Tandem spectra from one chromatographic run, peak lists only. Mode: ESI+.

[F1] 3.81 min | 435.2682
mass=435.273;height=100
mass=433.252;height=26
mass=419.273;height=17
mass=433.159;height=14
mass=213.112;height=13
mass=337.107;height=12
mass=122.100;height=11
mass=415.198;height=10
mass=209.089;height=10
mass=179.103;height=9
mass=214.114;height=9
mass=399.202;height=9
mass=231.138;height=8
mass=400.248;height=8
mass=417.244;height=8
mass=217.148;height=8
mass=153.092;height=8
mass=187.100;height=8
mass=212.130;height=8
mass=165.127;height=8
mass=83.049;height=7
mass=201.131;height=7

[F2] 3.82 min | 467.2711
mass=467.272;height=100
mass=465.255;height=38
mass=449.263;height=11
mass=465.196;height=7
mass=139.048;height=5
mass=409.182;height=5
mass=184.060;height=5
mass=241.107;height=5
mass=175.167;height=5
mass=265.124;height=5
mass=405.141;height=5
mass=349.164;height=5
mass=239.124;height=4
mass=116.075;height=4
mass=385.236;height=4
mass=213.102;height=4
mass=351.187;height=4
mass=448.283;height=4
mass=209.130;height=4
mass=232.173;height=4
mass=295.150;height=4
mass=412.245;height=4

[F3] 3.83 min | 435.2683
mass=435.271;height=100
mass=433.257;height=61
mass=433.214;height=36
mass=267.159;height=19
mass=130.085;height=18
mass=432.242;height=18
mass=418.254;height=18
mass=177.048;height=14
mass=272.167;height=14
mass=235.148;height=14
mass=207.142;height=14
mass=299.249;height=13
mass=214.107;height=13
mass=135.078;height=13
mass=175.077;height=13
mass=227.133;height=13
mass=200.112;height=12
mass=417.232;height=12
mass=197.138;height=12
mass=289.184;height=12
mass=375.206;height=12
mass=237.034;height=12

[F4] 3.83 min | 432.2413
mass=432.243;height=100
mass=243.130;height=65
mass=153.129;height=56
mass=430.204;height=52
mass=246.193;height=49
mass=139.120;height=44
mass=225.114;height=39
mass=387.176;height=38
mass=135.080;height=37
mass=155.106;height=37
mass=252.135;height=37
mass=215.154;height=36
mass=247.208;height=36
mass=430.241;height=36
mass=328.123;height=35
mass=260.136;height=34
mass=144.068;height=33
mass=211.133;height=33
mass=397.239;height=33
mass=271.171;height=32
mass=259.120;height=32
mass=82.073;height=31

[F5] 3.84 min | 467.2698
mass=467.271;height=100
mass=465.245;height=35
mass=187.111;height=9
mass=211.131;height=8
mass=245.138;height=7
mass=449.264;height=7
mass=139.049;height=7
mass=237.146;height=6
mass=327.167;height=5
mass=225.113;height=5
mass=267.160;height=5
mass=451.276;height=5
mass=447.239;height=5
mass=327.196;height=4
mass=91.058;height=4
mass=193.119;height=4
mass=257.192;height=4
mass=93.071;height=4
mass=394.262;height=4
mass=107.087;height=4
mass=189.109;height=4
mass=464.268;height=4

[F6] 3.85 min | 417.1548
mass=181.048;height=100
mass=191.070;height=92
mass=385.131;height=52
mass=417.160;height=49
mass=162.067;height=45
mass=167.070;height=45
mass=415.201;height=43
mass=163.073;height=40
mass=233.079;height=31
mass=263.079;height=24
mass=390.159;height=23
mass=401.228;height=22
mass=386.132;height=22
mass=183.103;height=22
mass=345.148;height=22
mass=168.110;height=21
mass=217.105;height=21
mass=217.009;height=20
mass=166.092;height=19
mass=179.104;height=19
mass=188.083;height=19
mass=227.115;height=19

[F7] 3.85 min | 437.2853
mass=437.285;height=100
mass=435.272;height=33
mass=435.234;height=21
mass=167.102;height=5
mass=205.096;height=4
mass=183.076;height=4
mass=384.084;height=4
mass=267.117;height=4
mass=297.168;height=4
mass=374.211;height=4
mass=265.164;height=3
mass=354.129;height=3
mass=372.224;height=3
mass=121.040;height=3
mass=267.095;height=3
mass=418.211;height=3
mass=337.160;height=3
mass=324.103;height=3
mass=195.056;height=3
mass=289.165;height=3
mass=419.294;height=3
mass=123.081;height=3

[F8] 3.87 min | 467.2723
mass=467.271;height=100
mass=465.255;height=34
mass=449.253;height=12
mass=139.048;height=9
mass=173.135;height=9
mass=193.121;height=9
mass=137.096;height=8
mass=148.061;height=8
mass=252.130;height=8
mass=155.105;height=7
mass=267.133;height=7
mass=111.080;height=6
mass=124.047;height=6
mass=159.080;height=6
mass=189.089;height=6
mass=450.278;height=6
mass=124.074;height=6
mass=251.168;height=6
mass=251.126;height=6
mass=447.206;height=5
mass=183.113;height=5
mass=190.119;height=5

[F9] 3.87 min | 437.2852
mass=437.289;height=100
mass=435.264;height=16
mass=435.233;height=16
mass=209.109;height=4
mass=419.269;height=4
mass=235.126;height=3
mass=401.239;height=3
mass=99.091;height=3
mass=243.147;height=3
mass=278.145;height=3
mass=279.151;height=3
mass=420.279;height=3
mass=366.147;height=3
mass=217.138;height=3
mass=400.225;height=3
mass=319.109;height=3
mass=109.033;height=3
mass=419.239;height=3
mass=304.152;height=3
mass=183.120;height=3
mass=339.137;height=2
mass=219.061;height=2

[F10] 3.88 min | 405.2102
mass=109.065;height=100
mass=203.129;height=82
mass=245.140;height=81
mass=389.218;height=78
mass=327.202;height=63
mass=275.176;height=62
mass=169.092;height=58
mass=367.249;height=58
mass=163.071;height=58
mass=272.215;height=58
mass=359.227;height=57
mass=171.123;height=52
mass=227.132;height=52
mass=207.098;height=51
mass=323.066;height=50
mass=369.259;height=50
mass=387.215;height=50
mass=95.048;height=49
mass=171.105;height=49
mass=99.046;height=48
mass=93.068;height=47
mass=358.194;height=47

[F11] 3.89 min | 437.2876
mass=437.285;height=100
mass=435.267;height=22
mass=435.235;height=21
mass=233.081;height=5
mass=417.193;height=5
mass=84.091;height=4
mass=137.059;height=4
mass=338.215;height=4
mass=435.187;height=4
mass=153.086;height=4
mass=401.243;height=3
mass=419.239;height=3
mass=89.061;height=3
mass=202.121;height=3
mass=420.279;height=3
mass=137.126;height=3
mass=163.074;height=3
mass=266.051;height=3
mass=272.095;height=3
mass=139.052;height=3
mass=275.206;height=3
mass=168.141;height=3

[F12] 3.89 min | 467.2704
mass=467.272;height=100
mass=465.248;height=29
mass=265.146;height=13
mass=139.048;height=13
mass=251.122;height=12
mass=252.132;height=8
mass=157.123;height=8
mass=171.098;height=8
mass=259.082;height=7
mass=267.118;height=6
mass=224.015;height=6
mass=267.156;height=6
mass=349.196;height=6
mass=195.099;height=6
mass=232.133;height=5
mass=421.264;height=5
mass=249.151;height=5
mass=251.085;height=5
mass=234.118;height=5
mass=406.191;height=5
mass=407.230;height=5
mass=238.131;height=5

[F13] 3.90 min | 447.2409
mass=445.220;height=100
mass=409.255;height=97
mass=392.209;height=84
mass=225.109;height=81
mass=300.103;height=68
mass=427.191;height=68
mass=245.136;height=65
mass=431.228;height=64
mass=221.134;height=62
mass=411.270;height=61
mass=170.113;height=59
mass=123.043;height=58
mass=411.240;height=58
mass=83.047;height=58
mass=145.088;height=58
mass=334.225;height=57
mass=205.098;height=55
mass=291.199;height=54
mass=141.051;height=53
mass=165.093;height=53
mass=177.112;height=50
mass=444.298;height=50

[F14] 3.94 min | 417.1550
mass=167.069;height=100
mass=181.051;height=34
mass=191.068;height=27
mass=163.071;height=23
mass=417.152;height=20
mass=168.077;height=18
mass=195.098;height=18
mass=353.098;height=17
mass=148.054;height=15
mass=383.200;height=15
mass=381.259;height=14
mass=209.117;height=14
mass=162.080;height=13
mass=367.130;height=13
mass=261.155;height=13
mass=179.065;height=12
mass=203.142;height=12
mass=259.208;height=11
mass=193.083;height=11
mass=189.119;height=10
mass=219.096;height=10
mass=227.084;height=10

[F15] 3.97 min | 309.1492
mass=275.202;height=100
mass=189.112;height=51
mass=293.211;height=50
mass=147.115;height=45
mass=291.204;height=36
mass=211.177;height=27
mass=285.085;height=27
mass=93.073;height=27
mass=263.204;height=27
mass=95.083;height=25
mass=217.040;height=25
mass=205.163;height=24
mass=307.191;height=23
mass=162.068;height=21
mass=183.118;height=21
mass=289.172;height=20
mass=105.067;height=19
mass=149.058;height=19
mass=208.154;height=19
mass=307.239;height=18
mass=95.046;height=18
mass=117.070;height=18

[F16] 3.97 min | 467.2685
mass=467.270;height=100
mass=465.255;height=65
mass=251.121;height=32
mass=367.208;height=13
mass=165.089;height=9
mass=183.105;height=9
mass=252.128;height=9
mass=447.266;height=9
mass=235.126;height=8
mass=109.064;height=8
mass=109.098;height=8
mass=265.149;height=8
mass=124.037;height=8
mass=340.141;height=8
mass=156.080;height=7
mass=175.100;height=7
mass=285.114;height=7
mass=223.126;height=7
mass=241.174;height=7
mass=97.063;height=7
mass=103.036;height=7
mass=177.093;height=7

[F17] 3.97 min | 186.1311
mass=163.115;height=100
mass=186.128;height=66
mass=167.147;height=22
mass=75.023;height=21
mass=181.125;height=16
mass=163.939;height=14
mass=164.113;height=14
mass=141.091;height=13

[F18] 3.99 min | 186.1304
mass=186.128;height=100
mass=163.119;height=87
mass=167.151;height=39
mass=181.123;height=28
mass=93.035;height=23
mass=127.090;height=23
mass=170.059;height=20
mass=167.105;height=18
mass=117.978;height=9
mass=125.093;height=5
mass=164.104;height=4

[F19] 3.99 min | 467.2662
mass=467.264;height=100
mass=465.263;height=39
mass=251.124;height=39
mass=449.263;height=19
mass=351.184;height=17
mass=245.135;height=16
mass=409.216;height=14
mass=293.216;height=12
mass=207.099;height=11
mass=221.158;height=11
mass=183.099;height=11
mass=139.048;height=11
mass=201.103;height=10
mass=121.041;height=10
mass=203.109;height=10
mass=448.307;height=9
mass=325.204;height=9
mass=280.119;height=9
mass=448.242;height=9
mass=279.160;height=8
mass=168.074;height=8
mass=132.088;height=8

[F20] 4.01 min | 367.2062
mass=367.212;height=100
mass=365.139;height=40
mass=365.198;height=36
mass=223.133;height=20
mass=349.197;height=15
mass=351.256;height=14
mass=245.136;height=14
mass=229.135;height=13
mass=165.090;height=12
mass=264.174;height=12
mass=315.201;height=11
mass=216.073;height=11
mass=322.168;height=11
mass=191.079;height=11
mass=261.226;height=11
mass=139.077;height=10
mass=244.100;height=10
mass=163.070;height=10
mass=169.064;height=10
mass=210.085;height=10
mass=178.118;height=10
mass=347.138;height=9

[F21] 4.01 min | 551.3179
mass=551.323;height=100
mass=313.159;height=35
mass=549.310;height=21
mass=477.250;height=16
mass=549.273;height=15
mass=186.117;height=13
mass=199.125;height=13
mass=393.190;height=13
mass=465.260;height=12
mass=184.075;height=11
mass=192.148;height=11
mass=453.245;height=11
mass=179.126;height=11
mass=221.156;height=11
mass=536.367;height=11
mass=322.699;height=10
mass=177.086;height=10
mass=337.103;height=10
mass=493.290;height=10
mass=255.150;height=10
mass=522.171;height=9
mass=310.165;height=9

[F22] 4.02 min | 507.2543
mass=507.253;height=100
mass=177.113;height=68
mass=193.159;height=64
mass=125.095;height=56
mass=267.166;height=55
mass=505.282;height=55
mass=163.114;height=54
mass=124.081;height=53
mass=182.151;height=53
mass=129.049;height=47
mass=101.063;height=47
mass=252.157;height=46
mass=291.176;height=46
mass=251.122;height=43
mass=312.252;height=43
mass=313.099;height=42
mass=211.104;height=41
mass=209.074;height=40
mass=137.098;height=39
mass=177.059;height=39
mass=267.145;height=39
mass=279.089;height=39

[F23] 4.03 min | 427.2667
mass=427.265;height=100
mass=109.065;height=36
mass=207.134;height=23
mass=166.091;height=21
mass=425.215;height=20
mass=192.077;height=20
mass=109.036;height=19
mass=377.270;height=19
mass=95.046;height=16
mass=99.040;height=16
mass=355.174;height=16
mass=149.100;height=16
mass=95.087;height=15
mass=195.137;height=15
mass=229.155;height=14
mass=181.127;height=14
mass=271.094;height=14
mass=93.066;height=13
mass=127.075;height=13
mass=166.054;height=13
mass=173.097;height=13
mass=151.103;height=13

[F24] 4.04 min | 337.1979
mass=337.199;height=100
mass=335.214;height=20
mass=279.128;height=14
mass=275.069;height=13
mass=177.057;height=11
mass=161.060;height=10
mass=239.181;height=10
mass=251.169;height=10
mass=249.148;height=10
mass=131.086;height=10
mass=319.169;height=9
mass=168.073;height=9
mass=318.156;height=8
mass=247.109;height=8
mass=258.068;height=8
mass=100.071;height=8
mass=119.087;height=7
mass=222.069;height=7
mass=303.112;height=7
mass=192.139;height=7
mass=137.095;height=6
mass=299.199;height=6

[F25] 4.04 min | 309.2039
mass=309.208;height=100
mass=275.204;height=33
mass=291.194;height=33
mass=293.211;height=30
mass=227.160;height=29
mass=273.183;height=23
mass=110.060;height=20
mass=212.087;height=19
mass=289.176;height=19
mass=307.148;height=19
mass=245.185;height=19
mass=93.070;height=18
mass=119.085;height=18
mass=143.109;height=18
mass=153.094;height=18
mass=245.239;height=18
mass=115.108;height=18
mass=165.123;height=17
mass=239.062;height=16
mass=244.106;height=16
mass=249.180;height=16
mass=167.100;height=16

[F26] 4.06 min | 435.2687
mass=435.273;height=100
mass=433.254;height=17
mass=401.218;height=15
mass=245.137;height=12
mass=417.259;height=8
mass=107.084;height=5
mass=207.099;height=4
mass=417.215;height=4
mass=247.169;height=4
mass=335.185;height=4
mass=295.093;height=4
mass=181.089;height=4
mass=197.070;height=4
mass=231.136;height=4
mass=123.038;height=3
mass=359.135;height=3
mass=355.228;height=3
mass=280.232;height=3
mass=157.090;height=3
mass=214.131;height=3
mass=259.160;height=3
mass=389.125;height=3

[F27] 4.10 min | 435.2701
mass=435.269;height=100
mass=433.252;height=14
mass=433.213;height=9
mass=227.125;height=5
mass=336.189;height=4
mass=319.151;height=4
mass=320.159;height=4
mass=417.259;height=4
mass=275.209;height=3
mass=182.049;height=3
mass=432.261;height=3
mass=93.064;height=3
mass=251.133;height=3
mass=401.211;height=3
mass=283.160;height=3
mass=225.071;height=3
mass=193.127;height=3
mass=211.133;height=3
mass=293.218;height=3
mass=151.081;height=2
mass=325.155;height=2
mass=277.144;height=2

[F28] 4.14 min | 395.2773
mass=393.227;height=100
mass=173.135;height=61
mass=147.115;height=48
mass=393.264;height=48
mass=206.120;height=39
mass=379.285;height=37
mass=359.241;height=36
mass=359.220;height=36
mass=219.141;height=35
mass=107.086;height=32
mass=362.246;height=31
mass=211.140;height=31
mass=191.102;height=29
mass=235.167;height=29
mass=188.152;height=26
mass=295.228;height=26
mass=393.192;height=26
mass=223.124;height=25
mass=330.236;height=25
mass=125.061;height=25
mass=375.197;height=24
mass=139.050;height=24

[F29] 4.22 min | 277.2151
mass=155.080;height=100
mass=237.056;height=66
mass=191.085;height=64
mass=119.086;height=63
mass=113.094;height=61
mass=147.117;height=61
mass=233.140;height=56
mass=219.137;height=51
mass=256.149;height=51
mass=178.076;height=50
mass=189.113;height=48
mass=241.206;height=47
mass=275.198;height=46
mass=243.153;height=43
mass=175.120;height=42
mass=115.077;height=41
mass=203.177;height=41
mass=164.142;height=40
mass=147.083;height=38
mass=203.137;height=38
mass=225.159;height=38
mass=211.061;height=37

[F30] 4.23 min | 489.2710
mass=471.270;height=100
mass=487.221;height=48
mass=111.048;height=47
mass=301.160;height=46
mass=265.149;height=45
mass=203.146;height=41
mass=486.258;height=41
mass=173.089;height=41
mass=245.136;height=40
mass=227.131;height=39
mass=307.156;height=39
mass=469.273;height=37
mass=259.173;height=37
mass=487.173;height=36
mass=109.101;height=34
mass=229.147;height=34
mass=186.150;height=33
mass=283.187;height=33
mass=297.113;height=33
mass=205.185;height=32
mass=453.257;height=32
mass=181.050;height=31

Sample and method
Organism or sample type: Homo sapiens
MS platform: maXis
Preparation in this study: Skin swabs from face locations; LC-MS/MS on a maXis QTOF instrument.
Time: day 1, 4 hours after first use
Treatment: Colgate facial cleanser
Material: facial skin swab
Data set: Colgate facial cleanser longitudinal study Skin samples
